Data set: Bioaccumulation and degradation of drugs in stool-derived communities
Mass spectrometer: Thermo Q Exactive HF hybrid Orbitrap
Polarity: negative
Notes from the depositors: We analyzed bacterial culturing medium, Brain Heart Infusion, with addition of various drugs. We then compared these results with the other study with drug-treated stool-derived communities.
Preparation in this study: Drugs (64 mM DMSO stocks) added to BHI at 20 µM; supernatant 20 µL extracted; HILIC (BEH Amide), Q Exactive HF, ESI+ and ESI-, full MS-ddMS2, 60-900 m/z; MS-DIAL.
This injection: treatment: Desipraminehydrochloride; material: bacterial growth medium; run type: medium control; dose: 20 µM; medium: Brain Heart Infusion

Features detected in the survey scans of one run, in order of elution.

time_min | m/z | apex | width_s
2.82 | 211.001 | 1.8e5 | 2
2.82 | 220.082 | 1.4e6 | 2
2.82 | 138.984 | 1.3e6 | 2
2.82 | 147.042 | 1.3e6 | 2
2.82 | 87.008 | 9.2e5 | 5
2.82 | 183.970 | 9.0e5 | 2
2.82 | 195.992 | 8.0e5 | 2
2.82 | 374.169 | 7.3e5 | 2
2.82 | 293.099 | 7.2e5 | 2
2.82 | 315.081 | 6.4e5 | 2
2.82 | 383.114 | 6.0e5 | 2
2.82 | 201.981 | 5.3e5 | 2
2.82 | 676.307 | 4.8e5 | 2
2.82 | 279.018 | 4.8e5 | 2
2.82 | 393.994 | 4.3e5 | 2
2.82 | 502.216 | 4.3e5 | 3
2.82 | 419.131 | 3.1e5 | 2
2.82 | 132.042 | 2.9e5 | 2
2.82 | 94.994 | 2.4e5 | 2
2.82 | 573.253 | 2.2e5 | 2
2.82 | 357.226 | 1.8e5 | 5
2.83 | 280.104 | 1.4e6 | 3
2.83 | 417.163 | 8.5e5 | 2
2.83 | 193.035 | 5.7e5 | 5
2.83 | 345.142 | 5.4e5 | 2
2.83 | 602.195 | 4.8e5 | 2
2.83 | 253.013 | 4.7e5 | 2
2.83 | 205.976 | 4.2e5 | 1
2.83 | 303.962 | 3.1e5 | 2
2.83 | 296.027 | 2.3e5 | 2
2.83 | 365.120 | 2.3e5 | 2
2.83 | 306.083 | 2.1e5 | 3
2.83 | 319.078 | 1.9e5 | 7
2.83 | 278.125 | 1.8e5 | 4
2.83 | 144.030 | 1.4e5 | 4
2.84 | 190.974 | 1.2e6 | 1
2.84 | 174.088 | 1.1e6 | 2
2.84 | 343.210 | 6.9e5 | 3
2.84 | 456.210 | 5.7e5 | 3
2.84 | 337.126 | 3.6e5 | 3
2.84 | 443.080 | 3.3e5 | 2
2.84 | 191.000 | 2.9e5 | 4
2.84 | 432.139 | 2.9e5 | 1
2.84 | 289.068 | 2.6e5 | 3
2.84 | 333.093 | 1.8e5 | 2
2.85 | 393.152 | 8.1e5 | 3
2.85 | 202.083 | 6.9e5 | 3
2.85 | 318.131 | 1.4e6 | 3
2.85 | 171.006 | 9.2e5 | 2
2.85 | 276.120 | 6.5e5 | 3
2.85 | 308.099 | 5.8e5 | 3
2.85 | 293.049 | 5.0e5 | 3
2.85 | 329.220 | 3.4e5 | 5
2.85 | 324.168 | 2.5e5 | 4
2.85 | 423.152 | 2.5e5 | 2
2.85 | 215.032 | 2.5e5 | 3
2.85 | 444.211 | 2.5e5 | 2
2.85 | 313.152 | 2.5e5 | 1
2.85 | 291.120 | 1.8e5 | 2
2.86 | 210.991 | 1.2e6 | 2
2.86 | 523.325 | 1.0e6 | 3
2.86 | 315.204 | 9.5e5 | 3
2.86 | 511.098 | 7.4e5 | 1
2.86 | 346.056 | 6.9e5 | 3
2.86 | 559.199 | 5.6e5 | 2
2.86 | 701.275 | 4.9e5 | 2
2.86 | 537.168 | 3.7e5 | 2
2.86 | 235.076 | 3.5e5 | 3
2.86 | 504.231 | 2.7e5 | 3
2.86 | 500.285 | 2.1e5 | 2
2.86 | 415.183 | 1.9e5 | 4
2.86 | 159.077 | 1.6e5 | 2
2.86 | 432.210 | 1.5e5 | 3
2.86 | 446.152 | 1.5e5 | 2
2.86 | 150.970 | 1.3e5 | 2
2.87 | 545.184 | 1.0e6 | 2
2.87 | 547.227 | 9.2e5 | 2
2.87 | 415.231 | 5.5e5 | 3
2.87 | 473.163 | 3.9e5 | 2
2.87 | 385.173 | 3.5e5 | 3
2.87 | 122.072 | 2.8e5 | 2
2.87 | 601.211 | 2.8e5 | 2
2.87 | 85.029 | 2.8e5 | 6
2.87 | 600.299 | 2.5e5 | 2
2.87 | 168.042 | 2.4e5 | 2
2.87 | 499.179 | 2.2e5 | 2
2.87 | 166.062 | 2.2e5 | 2
2.87 | 674.263 | 2.1e5 | 2
2.87 | 592.210 | 1.8e5 | 2
2.87 | 319.115 | 1.6e5 | 2
2.87 | 532.189 | 1.5e5 | 2
2.87 | 254.034 | 1.4e5 | 2
2.87 | 218.030 | 1.4e5 | 2
2.87 | 341.109 | 1.4e6 | 2
2.87 | 589.210 | 1.3e6 | 2
2.87 | 377.086 | 1.2e6 | 2
2.87 | 431.104 | 1.1e6 | 3
2.87 | 558.216 | 8.2e5 | 2
2.87 | 354.179 | 8.1e5 | 2
2.87 | 228.064 | 7.5e5 | 3
2.87 | 729.232 | 7.0e5 | 2
2.87 | 722.301 | 5.9e5 | 2
2.87 | 250.093 | 5.8e5 | 4
2.87 | 459.045 | 5.5e5 | 2
2.87 | 598.285 | 4.8e5 | 2
2.87 | 373.192 | 4.5e5 | 3
2.87 | 419.179 | 4.4e5 | 2
2.87 | 414.200 | 4.1e5 | 2
2.87 | 167.997 | 3.9e5 | 2
2.87 | 379.082 | 3.4e5 | 2
2.87 | 401.168 | 3.4e5 | 3
2.87 | 745.301 | 2.4e5 | 2
2.87 | 311.038 | 2.2e5 | 2
2.87 | 358.173 | 2.2e5 | 2
2.87 | 373.221 | 2.2e5 | 3
2.87 | 412.257 | 2.2e5 | 3
2.87 | 475.131 | 2.2e5 | 2
2.87 | 533.136 | 2.1e5 | 2
2.87 | 416.252 | 1.9e5 | 2
2.87 | 396.189 | 1.8e5 | 3
2.87 | 557.258 | 1.8e5 | 3
2.87 | 320.146 | 1.7e5 | 2
2.87 | 589.682 | 1.6e5 | 2
2.88 | 403.184 | 1.3e6 | 6
2.88 | 547.200 | 1.0e6 | 1
2.88 | 433.194 | 9.4e5 | 2
2.88 | 518.173 | 7.3e5 | 2
2.88 | 587.268 | 2.8e5 | 3
2.88 | 276.139 | 2.7e5 | 2
2.88 | 447.173 | 2.7e5 | 4
2.88 | 191.003 | 2.5e5 | 5
2.88 | 375.152 | 2.2e5 | 3
2.88 | 382.174 | 2.1e5 | 3
2.88 | 395.131 | 1.9e5 | 2
2.88 | 441.035 | 1.5e5 | 2
2.89 | 323.029 | 8.5e5 | 2
2.89 | 304.115 | 7.5e5 | 2
2.89 | 473.091 | 5.9e5 | 2
2.89 | 178.072 | 4.8e5 | 2
2.89 | 460.205 | 4.4e5 | 2
2.89 | 329.147 | 4.2e5 | 2
2.89 | 348.141 | 2.1e5 | 3
2.89 | 420.236 | 1.8e5 | 3
2.89 | 422.178 | 1.7e5 | 2
2.89 | 453.211 | 1.5e5 | 2
2.89 | 487.216 | 1.5e5 | 4
2.89 | 253.056 | 1.3e5 | 3
2.90 | 246.109 | 7.1e5 | 2
2.90 | 253.131 | 6.6e5 | 2
2.90 | 544.226 | 4.5e5 | 2
2.90 | 677.339 | 4.2e5 | 3
2.90 | 206.067 | 4.0e5 | 2
2.90 | 343.163 | 2.8e5 | 2
2.90 | 190.279 | 1.9e5 | 5
2.90 | 320.063 | 1.3e5 | 3
2.90 | 115.003 | 1.1e6 | 2
2.90 | 161.056 | 9.7e5 | 3
2.90 | 114.019 | 6.1e5 | 2
2.90 | 537.063 | 5.7e5 | 2
2.90 | 185.056 | 3.9e5 | 3
2.90 | 133.027 | 3.8e5 | 2
2.90 | 371.157 | 3.8e5 | 2
2.90 | 405.071 | 3.0e5 | 2
2.90 | 166.965 | 2.7e5 | 3
2.90 | 329.195 | 2.7e5 | 2
2.90 | 543.242 | 2.6e5 | 2
2.90 | 236.023 | 2.6e5 | 3
2.90 | 198.991 | 2.1e5 | 2
2.90 | 191.763 | 1.9e5 | 5
2.90 | 336.168 | 1.6e5 | 2
2.90 | 400.231 | 1.6e5 | 3
2.90 | 218.067 | 1.5e5 | 2
2.91 | 308.162 | 5.0e5 | 2
2.91 | 257.126 | 4.3e5 | 4
2.91 | 415.124 | 3.8e5 | 2
2.91 | 373.066 | 3.5e5 | 2
2.91 | 301.044 | 3.2e5 | 2
2.91 | 310.152 | 1.7e5 | 3
2.91 | 279.018 | 1.4e5 | 2
2.92 | 322.045 | 1.4e6 | 2
2.92 | 196.950 | 1.1e6 | 2
2.92 | 483.294 | 9.7e5 | 2
2.92 | 342.144 | 9.1e5 | 2
2.92 | 420.022 | 5.3e5 | 2
2.92 | 158.925 | 5.3e5 | 2
2.92 | 294.928 | 5.1e5 | 2
2.92 | 189.051 | 4.9e5 | 2
2.92 | 443.632 | 4.6e5 | 2
2.92 | 581.271 | 4.4e5 | 2
2.92 | 210.962 | 3.3e5 | 2
2.92 | 178.940 | 3.3e5 | 2
2.92 | 178.884 | 3.3e5 | 2
2.92 | 559.238 | 2.9e5 | 4
2.92 | 376.136 | 2.9e5 | 3
2.92 | 97.973 | 2.7e5 | 2
2.92 | 204.015 | 2.3e5 | 2
2.92 | 399.165 | 2.1e5 | 2
2.92 | 355.103 | 1.8e5 | 2
2.92 | 256.998 | 1.4e5 | 2
2.92 | 98.973 | 1.4e6 | 2
2.92 | 202.083 | 6.7e5 | 3
2.92 | 96.963 | 5.4e5 | 2
2.92 | 96.973 | 5.4e5 | 2
2.92 | 264.147 | 4.3e5 | 2
2.92 | 197.895 | 3.9e5 | 2
2.92 | 401.108 | 3.4e5 | 2
2.92 | 257.114 | 3.3e5 | 2
2.92 | 412.113 | 3.2e5 | 3
2.92 | 97.237 | 2.9e5 | 2
2.92 | 331.055 | 2.9e5 | 2
2.92 | 543.690 | 2.8e5 | 4
2.92 | 96.701 | 2.8e5 | 2
2.92 | 277.033 | 2.4e5 | 2
2.92 | 262.105 | 2.4e5 | 4
2.92 | 112.936 | 2.4e5 | 2
2.92 | 238.003 | 2.2e5 | 2
2.92 | 443.191 | 2.1e5 | 2
2.92 | 314.906 | 2.1e5 | 2
2.92 | 412.883 | 2.1e5 | 2
2.92 | 401.216 | 2.0e5 | 2
2.92 | 232.931 | 1.6e5 | 2
2.93 | 96.985 | 1.5e6 | 2
2.93 | 303.131 | 7.9e5 | 3
2.93 | 460.028 | 5.8e5 | 2
2.93 | 164.957 | 4.6e5 | 3
2.93 | 301.188 | 4.3e5 | 4
2.93 | 216.928 | 3.7e5 | 2
2.93 | 364.066 | 2.0e5 | 2
2.94 | 190.969 | 1.3e6 | 3
2.94 | 300.049 | 4.9e5 | 2
2.94 | 318.131 | 3.9e5 | 2
2.94 | 199.001 | 2.9e5 | 3
2.94 | 330.071 | 2.2e5 | 3
2.94 | 270.158 | 1.8e5 | 3
2.94 | 274.105 | 1.5e6 | 3
2.94 | 543.171 | 7.7e5 | 1
2.94 | 369.058 | 7.7e5 | 2
2.94 | 383.059 | 7.6e5 | 2
2.94 | 433.158 | 6.9e5 | 3
2.94 | 673.269 | 6.8e5 | 3
2.94 | 423.163 | 4.6e5 | 4
2.94 | 404.131 | 3.9e5 | 2
2.94 | 297.083 | 3.0e5 | 2
2.94 | 248.078 | 2.6e5 | 1
2.94 | 479.146 | 1.8e5 | 2
2.94 | 332.110 | 1.5e5 | 5
2.95 | 309.132 | 1.5e6 | 2
2.95 | 393.222 | 1.5e6 | 2
2.95 | 174.101 | 1.4e6 | 2
2.95 | 445.193 | 1.3e6 | 2
2.95 | 246.073 | 1.2e6 | 2
2.95 | 156.077 | 9.4e5 | 2
2.95 | 180.148 | 8.1e5 | 2
2.95 | 328.174 | 7.0e5 | 2
2.95 | 444.246 | 6.9e5 | 3
2.95 | 619.305 | 6.1e5 | 2
2.95 | 268.055 | 5.6e5 | 1
2.95 | 236.078 | 5.3e5 | 3
2.95 | 362.121 | 5.3e5 | 3
2.95 | 420.174 | 4.3e5 | 3
2.95 | 387.152 | 4.0e5 | 3
2.95 | 673.317 | 3.0e5 | 3
2.95 | 250.093 | 2.9e5 | 3
2.95 | 293.099 | 2.6e5 | 3
2.95 | 531.279 | 2.6e5 | 3
2.95 | 251.115 | 2.6e5 | 3
2.95 | 165.040 | 2.4e5 | 3
2.95 | 307.115 | 2.2e5 | 2
2.95 | 137.035 | 2.2e5 | 2
2.95 | 368.158 | 1.6e5 | 3
2.95 | 293.049 | 1.6e5 | 4
2.96 | 308.099 | 1.5e6 | 2
2.96 | 188.067 | 1.3e6 | 2
2.96 | 259.105 | 1.2e6 | 2
2.96 | 242.151 | 1.1e6 | 3
2.96 | 345.214 | 1.0e6 | 2
2.96 | 266.088 | 9.1e5 | 4
2.96 | 292.115 | 7.9e5 | 2
2.96 | 155.059 | 7.6e5 | 2
2.96 | 567.334 | 7.4e5 | 2
2.96 | 195.051 | 6.6e5 | 4
2.96 | 472.205 | 5.3e5 | 2
2.96 | 93.045 | 4.5e5 | 2
2.96 | 376.102 | 4.2e5 | 2
2.96 | 110.072 | 3.1e5 | 3
2.96 | 430.231 | 3.1e5 | 3
2.96 | 351.141 | 2.9e5 | 2
2.96 | 379.136 | 2.8e5 | 3
2.96 | 416.215 | 2.6e5 | 3
2.96 | 455.263 | 2.2e5 | 2
2.96 | 386.241 | 1.6e5 | 7
2.96 | 135.029 | 1.5e5 | 3
2.96 | 179.056 | 1.4e6 | 4
2.96 | 373.209 | 1.4e6 | 3
2.96 | 215.067 | 1.1e6 | 2
2.96 | 239.115 | 6.7e5 | 2
2.96 | 100.933 | 6.4e5 | 10
2.96 | 280.104 | 6.2e5 | 3
2.96 | 290.100 | 6.2e5 | 3
2.96 | 162.040 | 6.2e5 | 3
2.96 | 289.115 | 5.5e5 | 2
2.96 | 325.162 | 4.6e5 | 2
2.96 | 505.179 | 4.3e5 | 3
2.96 | 153.148 | 3.9e5 | 2
2.96 | 372.225 | 3.8e5 | 3
2.96 | 331.126 | 3.5e5 | 3
2.96 | 516.279 | 3.3e5 | 2
2.96 | 317.110 | 3.2e5 | 4
2.96 | 146.095 | 3.0e5 | 1
2.96 | 460.242 | 3.0e5 | 3
2.96 | 367.136 | 2.6e5 | 3
2.96 | 402.236 | 2.4e5 | 3
2.96 | 473.273 | 2.1e5 | 2
2.96 | 423.664 | 2.0e5 | 3
2.96 | 132.923 | 1.8e5 | 3
2.96 | 313.188 | 1.6e5 | 2
2.96 | 370.209 | 1.5e5 | 2
2.96 | 459.258 | 1.5e5 | 2
2.96 | 105.018 | 1.4e5 | 4
2.97 | 243.062 | 1.4e6 | 2
2.97 | 211.083 | 1.2e6 | 2
2.97 | 171.041 | 1.0e6 | 2
2.97 | 116.928 | 9.7e5 | 12
2.97 | 388.148 | 9.0e5 | 2
2.97 | 287.173 | 8.9e5 | 2
2.97 | 115.920 | 6.5e5 | 11
2.97 | 406.220 | 6.5e5 | 2
2.97 | 320.110 | 6.0e5 | 3
2.97 | 337.126 | 5.9e5 | 3
2.97 | 358.210 | 5.4e5 | 3
2.97 | 359.194 | 4.7e5 | 4
2.97 | 361.137 | 4.0e5 | 4
2.97 | 492.295 | 3.9e5 | 3
2.97 | 357.104 | 3.5e5 | 2
2.97 | 382.174 | 3.4e5 | 2
2.97 | 248.089 | 3.2e5 | 2
2.97 | 305.018 | 3.2e5 | 2
2.97 | 326.147 | 3.1e5 | 2
2.97 | 340.163 | 3.0e5 | 3
2.97 | 276.084 | 2.9e5 | 3
2.97 | 388.220 | 2.8e5 | 2
2.97 | 391.148 | 2.6e5 | 3
2.97 | 444.174 | 2.5e5 | 2
2.97 | 485.201 | 2.2e5 | 6
2.97 | 296.137 | 2.0e5 | 2
2.97 | 378.152 | 1.8e5 | 2
2.97 | 108.056 | 1.7e5 | 2
2.97 | 531.206 | 1.6e5 | 2
2.97 | 425.180 | 1.6e5 | 2
2.97 | 367.174 | 1.5e5 | 2
2.97 | 419.142 | 1.4e5 | 3
2.97 | 502.252 | 1.4e5 | 3
2.97 | 318.167 | 1.4e5 | 3
2.97 | 429.247 | 1.4e5 | 2
2.97 | 349.137 | 1.4e5 | 2
2.97 | 485.273 | 1.3e5 | 2
2.98 | 283.105 | 1.5e6 | 2
2.98 | 244.141 | 1.4e6 | 2
2.98 | 294.083 | 1.1e6 | 4
2.98 | 460.224 | 5.2e5 | 2
2.98 | 497.102 | 5.0e5 | 2
2.98 | 245.089 | 3.6e5 | 2
2.98 | 365.120 | 3.4e5 | 2
2.98 | 317.183 | 3.0e5 | 3
2.98 | 318.094 | 2.9e5 | 2
2.98 | 395.131 | 2.3e5 | 3
2.98 | 445.242 | 2.1e5 | 2
2.98 | 314.055 | 1.8e5 | 2
2.98 | 403.147 | 1.7e5 | 2
2.98 | 814.794 | 1.7e5 | 2
2.98 | 428.226 | 1.6e5 | 2
2.98 | 279.066 | 1.5e5 | 3
2.98 | 432.174 | 1.5e5 | 3
2.98 | 418.158 | 1.4e5 | 3
2.99 | 282.121 | 1.1e6 | 3
2.99 | 491.163 | 9.3e5 | 3
2.99 | 348.105 | 6.1e5 | 3
2.99 | 519.158 | 4.7e5 | 2
2.99 | 316.115 | 2.4e5 | 4
2.99 | 306.094 | 1.4e5 | 3
2.99 | 245.125 | 9.0e5 | 2
2.99 | 229.047 | 3.4e5 | 2
2.99 | 242.078 | 2.8e5 | 3
2.99 | 532.238 | 2.5e5 | 3
2.99 | 520.750 | 1.9e5 | 2
2.99 | 312.132 | 1.4e5 | 3
3.00 | 274.152 | 6.4e5 | 2
3.00 | 201.051 | 6.2e5 | 2
3.00 | 345.178 | 4.7e5 | 3
3.00 | 217.119 | 3.5e5 | 5
3.00 | 224.067 | 3.4e5 | 3
3.00 | 374.132 | 3.2e5 | 3
3.00 | 462.184 | 2.8e5 | 3
3.00 | 490.179 | 2.5e5 | 3
3.00 | 681.179 | 2.3e5 | 2
3.00 | 540.172 | 1.6e5 | 2
3.00 | 704.239 | 1.5e5 | 2
3.00 | 373.184 | 1.3e5 | 2
3.00 | 422.088 | 1.3e5 | 2
3.01 | 230.126 | 7.2e5 | 2
